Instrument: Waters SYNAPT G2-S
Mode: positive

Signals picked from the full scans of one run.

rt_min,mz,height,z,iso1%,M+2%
6.92,154.973,2.0e2,-,-,-
6.92,107.079,2.0e2,-,-,-
6.98,245.132,4.3e2,-,-,-
6.98,168.948,1.5e2,-,-,-
7.00,231.118,3.0e2,-,-,-
7.00,118.078,2.3e2,-,-,-
7.00,102.947,1.7e2,-,-,-
7.00,139.957,1.5e2,-,-,-
7.00,93.966,1.3e2,-,-,-
7.02,195.907,5.4e2,-,-,-
7.02,284.292,3.5e2,-,-,-
7.02,150.121,3.3e2,-,-,-
7.02,170.090,2.6e2,-,-,-
7.02,127.972,2.4e2,-,-,-
7.02,209.922,2.0e2,-,-,-
7.02,207.981,1.4e2,-,-,-
7.04,334.222,3.9e2,-,-,-
7.04,429.248,3.1e2,-,-,-
7.04,157.996,3.0e2,-,-,-
7.04,273.165,1.8e2,-,-,-
7.04,195.996,1.6e2,-,-,-
7.04,244.962,1.1e2,-,-,-
7.05,114.084,2.9e2,-,-,-
7.05,124.080,2.2e2,-,-,-
7.05,231.096,1.9e2,-,-,-
7.05,117.928,1.7e2,-,-,-
7.05,195.095,1.6e2,-,-,-
7.05,211.090,1.0e2,-,-,-
7.06,156.036,6.5e2,-,-,-
7.06,126.966,4.2e2,-,-,-
7.06,284.233,4.0e2,-,-,-
7.06,179.984,1.3e2,-,-,-
7.08,199.088,6.6e2,-,-,-
7.08,259.148,6.2e2,-,-,-
7.08,161.089,3.2e2,-,-,-
7.08,210.106,2.2e2,-,-,-
7.08,135.074,2.1e2,-,-,-
7.08,118.057,1.9e2,-,-,-
7.08,238.119,1.7e2,-,-,-
7.08,223.089,1.7e2,-,-,-
7.08,133.920,1.2e2,-,-,-
7.10,138.980,2.7e2,-,-,-
7.10,171.093,2.0e2,-,-,-
7.10,118.081,1.9e2,-,-,-
7.11,144.075,2.5e2,-,-,-
7.12,161.006,3.6e2,-,-,-
7.12,163.033,2.8e2,-,-,-
7.12,92.959,2.3e2,-,-,-
7.12,222.955,1.8e2,-,-,-
7.12,223.902,9.4e1,-,-,-
7.13,213.106,4.9e2,-,-,-
7.13,268.908,4.1e2,-,-,-
7.13,179.102,2.0e2,-,-,-
7.13,98.964,1.2e2,-,-,-
7.17,284.237,5.9e2,-,-,-
7.17,126.964,5.6e2,-,-,-
7.17,172.971,3.0e2,-,-,-
7.17,219.052,2.9e2,-,-,-
7.17,199.146,2.9e2,-,-,-
7.17,97.984,2.6e2,-,-,-
7.17,312.327,2.4e2,-,-,-
7.17,110.002,1.5e2,-,-,-
7.19,140.991,1.9e2,-,-,-
7.20,157.078,5.4e2,-,-,-
7.20,135.985,2.2e2,-,-,-
7.20,247.889,2.1e2,-,-,-
7.20,104.064,2.0e2,-,-,-
7.20,123.073,1.5e2,-,-,-
7.20,140.980,1.3e2,-,-,-
7.22,301.075,4.8e2,-,-,-
7.22,130.001,3.0e2,-,-,-
7.22,127.972,1.9e2,-,-,-
7.22,124.080,1.9e2,-,-,-
7.22,115.972,1.5e2,-,-,-
7.23,547.346,5.3e2,-,-,-
7.23,239.086,4.1e2,-,-,-
7.23,138.956,3.4e2,-,-,-
7.23,140.061,3.1e2,-,-,-
7.23,143.953,2.8e2,-,-,-
7.23,429.244,2.4e2,-,-,-
7.23,172.107,2.1e2,-,-,-
7.25,172.105,3.2e2,-,-,-
7.25,199.175,2.8e2,-,-,-
7.25,261.128,2.7e2,-,-,-
7.26,130.961,3.4e2,-,-,-
7.26,107.079,1.4e2,-,-,-
7.27,145.029,3.7e2,-,-,-
7.27,279.864,2.2e2,-,-,-
7.27,181.980,2.1e2,-,-,-
7.27,90.969,2.1e2,-,-,-
7.27,93.967,1.4e2,-,-,-
7.27,371.229,1.2e2,-,-,-
7.28,190.928,4.5e2,-,-,-
7.28,229.100,1.2e2,-,-,-
7.30,149.017,3.3e2,-,-,-
7.30,118.079,2.1e2,-,-,-
7.30,288.216,1.4e2,-,-,-
7.30,194.113,5.9e2,-,-,-
7.30,219.048,2.1e2,-,-,-
7.30,183.108,2.1e2,-,-,-
7.30,131.944,1.9e2,-,-,-
7.30,172.126,1.8e2,-,-,-
7.30,112.960,1.7e2,-,-,-
7.31,181.927,3.9e2,-,-,-
7.31,177.121,2.8e2,-,-,-
7.31,277.095,2.7e2,-,-,-
7.31,137.054,1.8e2,-,-,-
7.31,192.934,1.7e2,-,-,-
7.33,284.293,3.3e2,-,-,-
7.33,318.227,1.8e2,-,-,-
7.33,97.954,1.6e2,-,-,-
7.33,114.963,4.7e2,-,-,-
7.33,140.953,2.0e2,-,-,-
7.35,613.357,3.7e2,-,-,-
7.35,89.933,3.3e2,-,-,-
7.35,227.121,2.5e2,-,-,-
7.35,201.882,1.8e2,-,-,-
7.39,103.948,4.4e2,-,-,-
7.39,413.272,3.0e2,-,-,-
7.39,115.957,2.9e2,-,-,-
7.40,184.106,4.7e2,-,-,-
7.40,213.039,2.1e2,-,-,-
7.42,158.089,5.1e2,-,-,-
7.42,192.943,4.6e2,-,-,-
7.42,127.972,2.3e2,-,-,-
7.44,289.160,4.6e2,-,-,-
7.45,260.159,4.8e2,-,-,-
7.52,117.084,3.8e2,-,-,-
7.55,287.144,4.2e2,-,-,-
7.61,179.058,5.5e2,-,-,-
7.67,114.083,2.3e2,-,-,-
7.67,140.988,1.9e2,-,-,-
7.70,227.122,5.6e2,-,-,-
7.70,245.135,3.7e2,-,-,-
7.70,144.097,3.2e2,-,-,-
7.70,301.056,3.2e2,-,-,-
7.70,124.957,3.1e2,-,-,-
7.70,127.972,2.9e2,-,-,-
7.70,135.985,2.9e2,-,-,-
7.74,163.033,2.6e2,-,-,-
7.74,109.962,1.7e2,-,-,-
7.77,245.111,3.4e2,-,-,-
7.77,284.292,3.1e2,-,-,-
7.77,167.101,2.6e2,-,-,-
7.77,281.048,2.6e2,-,-,-
7.77,171.095,1.6e2,-,-,-
7.77,216.097,1.2e2,-,-,-
7.83,218.923,3.0e2,-,-,-
7.83,157.996,2.4e2,-,-,-
7.86,137.958,3.2e2,-,-,-
7.86,133.057,2.5e2,-,-,-
7.86,161.006,2.3e2,-,-,-
7.89,135.075,2.3e2,-,-,-
7.92,191.936,4.7e2,-,-,-
7.92,172.127,3.1e2,-,-,-
7.92,209.111,2.3e2,-,-,-
7.95,194.112,6.1e2,-,-,-
7.95,138.982,2.3e2,-,-,-
7.95,198.124,2.2e2,-,-,-
7.95,123.073,1.8e2,-,-,-
7.95,110.001,1.3e2,-,-,-
8.01,126.965,4.8e2,-,-,-
8.01,289.141,4.1e2,-,-,-
8.01,219.133,3.5e2,-,-,-
8.01,140.062,3.2e2,-,-,-
8.01,233.073,3.1e2,-,-,-
8.01,178.153,2.4e2,-,-,-
8.01,124.957,2.2e2,-,-,-
8.01,177.086,1.8e2,-,-,-
8.04,183.106,4.0e2,-,-,-
8.04,268.909,2.9e2,-,-,-
8.04,181.103,2.2e2,-,-,-
8.04,82.007,1.7e2,-,-,-
8.08,156.036,4.4e2,-,-,-
8.08,111.962,3.1e2,-,-,-
8.08,95.966,1.9e2,-,-,-
8.11,241.064,4.7e2,-,-,-
8.11,207.095,2.8e2,-,-,-
8.11,124.080,2.5e2,-,-,-
8.11,171.058,1.4e2,-,-,-
8.13,271.114,6.2e2,-,-,-
8.13,182.957,5.1e2,-,-,-
8.13,301.074,4.5e2,-,-,-
8.13,269.132,3.6e2,-,-,-
8.13,158.090,3.0e2,-,-,-
8.13,192.944,2.6e2,-,-,-
8.13,105.063,1.9e2,-,-,-
8.15,190.928,4.5e2,-,-,-
8.15,131.943,2.5e2,-,-,-
8.15,99.957,1.4e2,-,-,-
8.18,157.077,5.9e2,-,-,-
8.18,251.015,4.4e2,-,-,-
8.18,281.049,3.7e2,-,-,-
8.18,163.034,2.9e2,-,-,-
8.18,138.036,2.9e2,-,-,-
8.18,168.993,2.5e2,-,-,-
8.18,214.137,2.3e2,-,-,-
8.18,259.149,2.2e2,-,-,-
8.23,144.983,2.8e2,-,-,-
8.23,145.029,2.6e2,-,-,-
8.25,345.189,3.6e2,-,-,-
8.25,252.020,3.5e2,-,-,-
8.25,89.932,3.2e2,-,-,-
8.25,153.085,2.9e2,-,-,-
8.25,170.090,2.8e2,-,-,-
8.25,195.116,1.8e2,-,-,-
8.28,144.976,5.7e2,-,-,-
8.28,99.962,5.1e2,-,-,-
8.28,179.058,4.4e2,-,-,-
8.28,347.187,3.7e2,-,-,-
8.28,149.017,2.4e2,-,-,-
8.28,221.112,1.5e2,-,-,-
8.31,179.101,6.7e2,-,-,-
8.31,99.505,2.3e2,-,-,-
8.34,252.025,4.6e2,-,-,-
8.34,413.272,3.8e2,-,-,-
8.34,146.974,3.2e2,-,-,-
8.34,265.139,2.4e2,-,-,-
8.34,267.060,2.1e2,-,-,-
8.34,92.959,2.1e2,-,-,-
8.34,159.111,2.1e2,-,-,-
8.34,98.978,2.0e2,-,-,-
8.37,127.025,5.0e2,-,-,-
8.37,174.143,4.0e2,-,-,-
8.37,138.034,3.7e2,-,-,-
8.37,497.992,2.3e2,-,-,-
8.37,102.947,2.2e2,-,-,-
8.37,143.952,1.8e2,-,-,-
8.40,125.979,5.9e2,-,-,-
8.40,219.051,3.7e2,-,-,-
8.40,158.089,3.3e2,-,-,-
8.40,105.947,3.1e2,-,-,-
8.46,284.294,2.9e2,-,-,-
8.49,211.058,5.4e2,-,-,-
8.49,163.069,4.5e2,-,-,-
8.56,288.858,5.3e2,-,-,-
8.56,289.492,3.2e2,-,-,-
8.68,111.962,2.4e2,-,-,-
8.68,291.225,2.2e2,-,-,-
8.71,112.948,5.9e2,-,-,-
8.71,413.272,5.0e2,-,-,-
8.71,159.111,2.6e2,-,-,-
8.71,218.153,1.7e2,-,-,-
8.74,257.133,6.7e2,-,-,-
8.74,191.938,3.4e2,-,-,-
8.74,429.246,2.4e2,-,-,-
8.74,199.145,2.4e2,-,-,-
8.74,149.016,2.4e2,-,-,-
8.78,125.979,5.7e2,-,-,-
8.78,281.051,5.1e2,-,-,-
8.78,331.152,4.0e2,-,-,-
8.78,191.101,3.0e2,-,-,-
8.78,227.122,2.7e2,-,-,-
8.81,127.025,6.7e2,-,-,-
8.81,329.156,6.5e2,-,-,-
8.81,101.052,6.0e2,-,-,-
8.81,114.084,4.5e2,-,-,-
8.81,217.953,4.0e2,-,-,-
8.81,133.058,3.9e2,-,-,-
8.81,276.197,3.0e2,-,-,-
8.81,497.488,3.0e2,-,-,-
8.81,167.100,2.8e2,-,-,-
8.87,252.022,5.4e2,-,-,-
8.87,118.079,2.9e2,-,-,-
8.87,172.126,2.8e2,-,-,-
8.87,105.063,2.5e2,-,-,-
8.87,152.053,2.4e2,-,-,-
8.90,155.063,4.4e2,-,-,-
8.90,161.072,4.3e2,-,-,-
8.90,139.032,4.3e2,-,-,-
8.90,151.052,3.6e2,-,-,-
8.90,114.963,3.4e2,-,-,-
8.90,255.119,3.2e2,-,-,-
8.90,296.014,2.3e2,-,-,-
8.90,138.965,2.3e2,-,-,-
8.90,138.984,1.8e2,-,-,-
8.92,174.007,6.2e2,-,-,-
8.92,251.014,5.4e2,-,-,-
8.92,281.049,4.0e2,-,-,-
8.92,135.037,2.7e2,-,-,-
8.92,331.208,2.1e2,-,-,-
8.92,127.105,2.0e2,-,-,-
8.95,239.123,4.0e2,-,-,-
8.95,221.111,2.7e2,-,-,-
8.95,101.943,2.7e2,-,-,-
8.95,179.059,2.4e2,-,-,-
8.95,131.943,2.3e2,-,-,-
8.95,107.078,1.9e2,-,-,-
8.95,327.180,1.7e2,-,-,-
8.98,102.006,4.4e2,-,-,-
8.98,118.020,4.2e2,-,-,-
8.98,174.143,3.7e2,-,-,-
8.98,357.171,3.5e2,-,-,-
8.98,199.176,3.3e2,-,-,-
8.98,163.105,3.0e2,-,-,-
8.98,165.084,1.6e2,-,-,-
9.01,140.990,4.0e2,-,-,-
9.01,89.932,3.8e2,-,-,-
9.01,177.085,3.8e2,-,-,-
9.01,119.078,3.2e2,-,-,-
9.01,206.186,2.5e2,-,-,-
9.01,269.170,1.5e2,-,-,-
9.03,94.959,3.9e2,-,-,-
9.03,329.136,2.7e2,-,-,-
9.03,386.296,2.7e2,-,-,-
9.03,255.116,2.3e2,-,-,-
9.03,133.094,2.1e2,-,-,-
9.08,284.235,6.2e2,-,-,-
9.08,194.112,6.1e2,-,-,-
9.08,133.056,5.0e2,-,-,-
9.08,314.230,4.5e2,-,-,-
9.08,209.111,3.3e2,-,-,-
9.08,249.143,3.2e2,-,-,-
9.08,156.035,3.2e2,-,-,-
9.08,330.263,2.9e2,-,-,-
9.08,123.074,2.3e2,-,-,-
9.08,126.953,2.2e2,-,-,-
9.08,135.986,1.7e2,-,-,-
9.10,130.960,5.4e2,-,-,-
9.10,350.257,3.5e2,-,-,-
9.10,197.122,3.3e2,-,-,-
9.10,487.205,2.7e2,-,-,-
9.10,207.092,2.4e2,-,-,-
9.10,184.878,2.0e2,-,-,-
9.10,82.007,1.8e2,-,-,-
9.10,219.133,1.5e2,-,-,-
9.12,331.210,2.5e2,-,-,-
9.12,155.063,2.3e2,-,-,-
9.14,182.956,4.4e2,-,-,-
9.14,252.125,2.6e2,-,-,-
9.14,174.122,2.3e2,-,-,-
9.14,97.984,1.7e2,-,-,-
9.16,144.132,4.0e2,-,-,-
9.16,135.073,3.4e2,-,-,-
9.16,179.100,2.6e2,-,-,-
9.16,117.952,2.2e2,-,-,-
9.18,225.106,6.1e2,-,-,-
9.18,138.965,3.3e2,-,-,-
9.18,145.028,3.2e2,-,-,-
9.20,157.077,6.5e2,-,-,-
9.20,146.973,4.7e2,-,-,-
9.20,261.186,4.4e2,-,-,-
9.20,308.210,3.1e2,-,-,-
9.22,290.946,5.2e2,-,-,-
9.22,142.959,5.0e2,-,-,-
9.22,126.965,4.7e2,-,-,-
9.22,163.033,4.1e2,-,-,-
9.22,170.090,3.5e2,-,-,-
9.22,165.984,3.4e2,-,-,-
9.33,81.062,3.1e2,-,-,-
9.37,461.181,5.9e2,-,-,-
9.43,214.913,5.0e2,-,-,-
9.43,143.974,2.1e2,-,-,-
9.49,284.234,4.7e2,-,-,-
9.49,159.110,2.7e2,-,-,-
9.49,313.906,1.6e2,-,-,-
9.52,522.367,4.6e2,-,-,-
9.52,284.237,4.5e2,-,-,-
9.52,219.132,2.8e2,-,-,-
9.56,355.210,5.6e2,-,-,-
9.56,233.111,5.4e2,-,-,-
9.56,199.176,5.4e2,-,-,-
9.56,116.968,2.4e2,-,-,-
9.56,139.068,2.3e2,-,-,-
9.56,158.089,2.0e2,-,-,-
9.56,135.985,1.7e2,-,-,-
9.59,200.140,6.2e2,-,-,-
9.59,301.073,5.5e2,-,-,-
9.59,127.972,3.6e2,-,-,-
9.59,236.163,3.4e2,-,-,-
9.59,296.131,3.2e2,-,-,-
9.59,92.959,3.1e2,-,-,-
9.59,207.131,3.0e2,-,-,-
9.59,94.959,2.7e2,-,-,-
9.59,89.932,2.5e2,-,-,-
9.59,261.143,2.1e2,-,-,-
9.59,383.214,2.0e2,-,-,-
9.59,171.094,1.8e2,-,-,-
9.61,194.114,6.7e2,-,-,-
9.61,174.143,4.6e2,-,-,-
9.61,181.058,4.3e2,-,-,-
9.61,193.118,3.3e2,-,-,-
9.61,232.887,2.5e2,-,-,-
9.61,191.935,2.4e2,-,-,-
9.61,135.074,1.8e2,-,-,-
9.65,182.185,4.0e2,-,-,-
9.65,88.995,3.3e2,-,-,-
9.65,190.929,3.0e2,-,-,-
9.65,203.102,2.9e2,-,-,-
9.65,234.218,2.8e2,-,-,-
9.65,133.094,2.4e2,-,-,-
9.65,145.095,2.3e2,-,-,-
9.65,123.074,1.6e2,-,-,-
9.67,500.389,5.0e2,-,-,-
9.67,126.965,4.3e2,-,-,-
9.67,251.159,4.0e2,-,-,-
9.67,285.288,3.2e2,-,-,-
9.67,147.111,2.3e2,-,-,-
9.67,225.108,2.0e2,-,-,-
9.67,111.962,1.9e2,-,-,-
